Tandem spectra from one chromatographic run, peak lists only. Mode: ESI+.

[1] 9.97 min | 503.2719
242.2973	14
242.9586	20
284.8115	28
332.9268	17
381.2020	18
411.2646	18
443.3351	23
457.2807	100
458.2779	33
482.9835	19
499.2189	21
501.2353	20
501.3081	71
501.3812	35

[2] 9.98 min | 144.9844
121.9665	100
123.9564	4
131.9643	18
144.9814	25

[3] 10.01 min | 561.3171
87.0471	6
124.0893	10
127.0869	6
282.2798	8
309.3262	5
423.0959	5
479.3365	10
515.3193	18
517.3359	5
543.4985	5
546.4888	7
556.8826	8
559.3794	100
559.5165	20

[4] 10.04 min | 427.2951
90.9623	35
90.9767	100
108.9840	26
121.1047	31
140.9773	26
189.0506	22
240.1516	26
263.0724	26
315.1331	22
357.1272	27
411.3258	24
425.1942	23
425.2469	42
425.4563	29

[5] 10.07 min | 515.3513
98.9841	6
193.1711	4
249.1358	7
256.2689	11
342.9589	5
369.2334	5
380.9259	4
411.2710	4
431.2246	5
471.2947	5
479.3317	7
496.9811	4
513.4995	9
515.3572	100

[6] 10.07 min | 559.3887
87.0435	6
203.1318	11
219.1684	3
226.0381	4
390.0683	3
422.9378	4
462.2146	3
469.3159	4
479.3364	4
515.3187	8
516.3096	4
557.0323	4
557.7798	5
559.3838	100

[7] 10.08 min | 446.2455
90.9780	17
162.1292	16
193.1190	15
234.9530	16
315.2446	19
319.0032	19
341.2028	26
398.0012	18
399.2348	37
401.2318	20
443.3019	22
443.3482	30
444.3007	29
446.2480	100

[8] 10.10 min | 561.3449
282.2523	5
283.2614	5
310.3109	7
391.1330	5
416.2779	4
470.3157	5
515.2811	4
515.3198	13
533.3073	4
558.3952	4
558.5035	5
559.2882	6
559.3826	100
559.5193	26

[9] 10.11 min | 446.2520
107.9639	18
158.9578	22
211.0999	17
222.9727	17
247.0274	16
279.2004	15
311.1310	18
331.0096	16
399.2370	70
400.2406	20
443.2680	19
443.3007	18
443.3418	34
446.2477	100

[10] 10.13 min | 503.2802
90.9778	4
119.0875	5
214.1205	3
261.1473	3
359.1867	3
411.0636	6
423.9879	4
444.9574	4
457.2739	4
500.7052	3
501.0367	5
501.3375	22
501.7159	4
503.2808	100

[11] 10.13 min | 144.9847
121.9682	100
123.9669	9
127.9764	4
131.9639	20
132.9660	4
144.9849	14

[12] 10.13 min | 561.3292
126.0685	5
140.0461	5
282.2779	16
299.1536	8
299.3018	5
395.1490	6
457.2825	5
460.3034	5
469.3381	6
515.3375	5
516.3224	14
559.3823	100
559.5141	25
561.3323	94

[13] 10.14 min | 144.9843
121.9676	100
131.9627	14
144.9834	31

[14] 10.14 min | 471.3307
87.0452	4
221.0361	4
230.2298	6
262.1191	4
286.7974	5
313.8037	6
354.2752	4
401.9558	4
423.3386	4
453.0012	4
467.0487	4
469.0101	5
469.2226	5
471.3316	100

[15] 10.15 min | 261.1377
90.9796	91
124.0879	100

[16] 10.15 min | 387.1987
162.0641	3
220.9687	2
283.1550	2
299.1481	2
326.9531	2
384.1630	2
385.2618	21
387.1992	100

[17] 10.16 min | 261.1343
90.9794	6
193.0455	6
202.1474	3
203.0583	4
207.1376	4
246.9023	4
259.0701	5
261.1324	100

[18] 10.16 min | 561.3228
125.0902	4
200.9529	4
266.9767	4
279.1888	9
395.2432	4
479.3264	8
513.3842	4
515.3175	10
558.3708	4
559.3817	100
559.4791	9
559.5132	12
559.5377	13
561.3248	96

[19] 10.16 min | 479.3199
98.9812	8
124.9373	9
177.1178	4
219.1372	7
294.8953	7
311.1375	10
345.2220	5
374.6539	5
432.8753	6
435.3633	6
476.2981	5
477.2201	4
477.2610	4
479.3265	100

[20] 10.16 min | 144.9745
95.0994	3
121.9664	100
122.9708	7
123.9655	3
131.9633	21

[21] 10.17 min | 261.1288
90.9789	18
117.0575	5
163.0646	5
258.0611	4
258.9528	3
261.1319	100

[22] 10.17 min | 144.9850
121.9662	100
131.9642	17
144.9817	18

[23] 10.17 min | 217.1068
90.9786	13
217.1059	100

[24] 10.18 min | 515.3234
87.0437	31
126.1001	29
170.1747	32
241.0104	35
283.2620	27
293.2079	27
322.7963	33
345.1144	29
348.2677	24
350.2417	24
420.7892	30
448.9529	23
513.3892	100
513.5188	35

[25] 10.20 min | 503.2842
123.0499	5
203.1286	4
230.9838	3
333.0121	4
399.2373	5
430.1470	3
437.1820	3
457.2810	12
496.8907	4
501.0005	3
501.0641	3
501.3026	9
501.3422	7
503.2852	100

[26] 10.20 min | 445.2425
90.9772	6
92.9845	5
107.9679	4
149.1346	5
341.1933	22
378.9120	6
399.2385	27
400.1346	5
400.2387	7
410.7377	9
443.2199	4
443.2947	30
443.3457	23
445.2418	100

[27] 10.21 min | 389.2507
80.9483	5
87.0453	6
89.0619	4
90.9753	3
133.0988	3
151.0740	4
221.0449	4
331.0165	4
341.1889	14
342.0587	4
342.1897	4
371.2334	3
387.2019	100
389.2561	19

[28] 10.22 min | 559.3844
87.0444	4
145.0878	4
213.1538	4
368.3265	4
397.0009	4
457.2730	6
515.3252	8
542.0833	4
556.3792	10
556.9056	4
557.3701	3
557.4111	6
557.4620	6
559.3782	100

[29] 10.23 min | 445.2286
87.0397	20
148.0015	25
183.9617	22
207.0355	29
234.1057	30
239.9130	25
346.4130	33
354.2502	30
357.1721	23
359.0252	22
383.0038	24
399.2350	49
443.2899	100
443.3276	92

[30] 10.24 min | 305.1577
113.0636	8
212.2256	7
235.1299	7
287.1449	6
303.3135	11
305.1593	100

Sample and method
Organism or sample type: Homo sapiens
Acquired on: maXis
Preparation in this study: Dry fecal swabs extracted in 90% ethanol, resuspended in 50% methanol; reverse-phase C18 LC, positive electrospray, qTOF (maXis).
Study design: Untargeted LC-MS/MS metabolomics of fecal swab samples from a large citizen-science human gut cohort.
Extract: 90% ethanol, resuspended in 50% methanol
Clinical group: healthy
Material: feces
Title: AmericanGut3K dataset
MassIVE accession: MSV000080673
